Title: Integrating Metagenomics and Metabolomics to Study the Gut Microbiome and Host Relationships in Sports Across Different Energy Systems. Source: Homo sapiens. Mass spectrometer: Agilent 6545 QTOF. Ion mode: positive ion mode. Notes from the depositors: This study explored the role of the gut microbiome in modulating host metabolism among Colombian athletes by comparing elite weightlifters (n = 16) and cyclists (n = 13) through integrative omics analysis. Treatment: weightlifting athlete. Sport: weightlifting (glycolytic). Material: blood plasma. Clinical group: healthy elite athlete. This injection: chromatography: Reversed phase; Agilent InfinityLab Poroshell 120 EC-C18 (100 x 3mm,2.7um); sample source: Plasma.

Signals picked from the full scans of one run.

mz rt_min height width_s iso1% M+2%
804.664 14.24 1.3e3 9 - -
400.249 14.26 4.9e3 5 - -
614.484 14.26 4.5e3 11 38 -
495.366 14.26 2.4e3 4 - -
678.506 14.26 2.3e3 54 54 -
132.102 14.26 2.0e3 7 - -
177.127 14.26 1.5e3 14 - -
405.337 14.26 1.4e3 7 - -
834.481 14.26 1.3e3 21 - -
884.498 14.27 3.4e3 109 - -
314.270 14.27 3.0e3 6 - -
473.325 14.27 2.1e3 9 - -
798.621 14.27 2.0e3 9 - -
433.369 14.27 1.6e3 10 - -
349.296 14.27 1.5e3 18 - -
807.637 14.27 1.5e3 10 - -
720.585 14.27 1.5e3 18 - -
121.073 14.27 1.4e3 7 - -
530.369 14.27 1.4e3 10 - -
415.357 14.27 1.3e3 12 - -
281.248 14.29 5.3e3 6 - -
570.458 14.29 4.5e3 10 52 -
263.238 14.29 2.8e3 6 - -
848.592 14.29 2.8e3 4 - -
463.340 14.29 2.5e3 23 - -
889.523 14.29 1.9e3 6 - -
235.206 14.29 1.7e3 13 - -
103.054 14.29 1.5e3 9 - -
509.381 14.31 5.7e3 4 - -
403.358 14.31 3.8e3 8 - -
313.274 14.31 3.2e3 6 - -
479.370 14.31 2.6e3 6 - -
490.360 14.31 2.5e3 6 - -
272.222 14.31 1.6e3 4 - -
299.258 14.31 1.5e3 4 - -
526.432 14.32 6.2e3 8 33 -
387.311 14.32 5.6e3 5 - -
326.307 14.32 3.6e3 4 - -
904.478 14.34 6.5e3 58 - -
151.096 14.34 2.1e3 8 - -
